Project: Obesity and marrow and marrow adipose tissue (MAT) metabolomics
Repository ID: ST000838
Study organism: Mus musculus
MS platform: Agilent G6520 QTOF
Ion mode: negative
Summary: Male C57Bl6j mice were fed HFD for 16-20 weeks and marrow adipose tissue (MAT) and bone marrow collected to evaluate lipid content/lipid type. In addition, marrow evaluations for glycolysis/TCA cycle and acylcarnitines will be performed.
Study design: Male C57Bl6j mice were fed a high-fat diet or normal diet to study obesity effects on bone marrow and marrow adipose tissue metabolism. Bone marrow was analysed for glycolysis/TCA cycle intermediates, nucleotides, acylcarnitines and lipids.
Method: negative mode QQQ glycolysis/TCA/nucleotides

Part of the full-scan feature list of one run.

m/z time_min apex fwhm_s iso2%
474.253 29.83 8.1e2 21 -
299.823 29.83 7.4e2 58 -
275.108 29.85 8.9e2 19 -
285.105 29.85 8.7e2 17 -
415.180 29.85 7.4e2 11 -
517.279 29.87 1.2e3 10 -
241.218 29.87 9.3e2 18 -
449.295 29.87 7.6e2 69 -
259.924 29.88 1.6e3 183 -
530.315 29.88 1.3e3 37 -
346.095 29.88 1.1e3 39 -
331.926 29.88 9.5e2 34 -
297.033 29.88 8.2e2 10 -
485.270 29.90 8.8e2 41 -
250.044 29.92 7.9e2 7 -
463.272 29.93 1.6e3 100 -
248.049 29.95 1.6e3 10 -
249.977 29.95 1.5e3 58 -
253.019 29.95 1.4e3 33 -
195.034 29.95 7.7e2 24 -
260.921 29.97 1.0e3 11 -
462.275 29.98 1.1e3 20 -
663.356 29.98 9.0e2 19 -
209.067 30.00 1.3e3 131 -
281.251 30.00 9.9e2 44 -
372.141 30.00 8.6e2 28 -
491.273 30.00 8.0e2 30 -
331.105 30.01 1.5e3 15 -
444.243 30.01 1.4e3 49 -
460.237 30.01 7.5e2 24 -
502.267 30.03 1.1e3 30 -
241.220 30.03 9.3e2 42 -
194.987 30.03 8.7e2 7 -
171.140 30.03 7.8e2 15 -
471.258 30.05 7.4e2 19 -
297.826 30.06 8.6e2 55 -
196.996 30.08 7.8e2 42 -
389.123 30.10 1.5e3 43 -
499.285 30.10 7.8e2 9 -
661.377 30.10 7.6e2 39 -
297.032 30.11 8.4e2 23 -
517.285 30.13 1.2e3 16 -
505.282 30.15 1.0e3 52 -
531.294 30.15 8.7e2 12 -
422.238 30.15 8.4e2 8 -
348.885 30.15 7.9e2 9 -
502.259 30.16 1.0e3 11 -
331.102 30.18 1.4e3 9 -
338.899 30.18 1.2e3 18 -
136.936 30.18 1.2e3 180 -
346.094 30.18 9.3e2 13 -
504.288 30.18 8.6e2 7 -
488.968 30.18 7.6e2 125 -
588.962 30.18 7.6e2 39 -
517.282 30.20 1.3e3 34 -
260.920 30.20 1.0e3 7 -
281.249 30.20 9.8e2 6 -
191.021 30.20 9.1e2 25 -
195.908 30.21 8.5e2 130 -
445.241 30.21 8.4e2 11 -
374.139 30.23 8.4e2 5 -
365.033 30.23 7.9e2 40 -
394.980 30.25 1.1e3 23 -
219.847 30.25 9.1e2 95 -
663.347 30.26 8.2e2 15 -
196.904 30.28 7.4e2 44 -
472.254 30.30 1.6e3 24 -
275.109 30.30 9.6e2 17 -
458.222 30.30 7.4e2 10 -
281.252 30.31 9.7e2 15 -
195.036 30.31 9.6e2 17 -
390.132 30.31 7.8e2 13 -
340.041 30.31 7.8e2 16 -
253.015 30.35 1.2e3 7 -
531.305 30.35 8.5e2 22 -
504.286 30.35 8.3e2 33 -
447.271 30.35 8.2e2 34 -
438.970 30.35 7.7e2 95 -
494.977 30.35 7.6e2 15 -
663.358 30.35 7.5e2 8 -
331.105 30.36 1.5e3 33 -
317.095 30.36 1.0e3 36 -
348.881 30.36 8.3e2 30 -
177.043 30.38 1.0e3 36 -
480.977 30.38 9.1e2 15 -
543.298 30.38 8.5e2 29 -
388.133 30.40 1.4e3 13 -
250.045 30.40 1.1e3 18 -
225.050 30.40 8.1e2 24 -
214.918 30.40 7.8e2 52 -
289.090 30.41 7.6e2 7 -
335.905 30.43 1.3e3 14 -
502.262 30.45 1.2e3 102 -
404.996 30.45 9.2e2 12 -
255.826 30.46 1.4e3 155 -
194.988 30.46 7.6e2 22 -
304.066 30.48 1.3e3 148 -
235.925 30.48 1.2e3 202 -
531.295 30.48 9.1e2 9 -
352.860 30.50 7.8e2 12 -
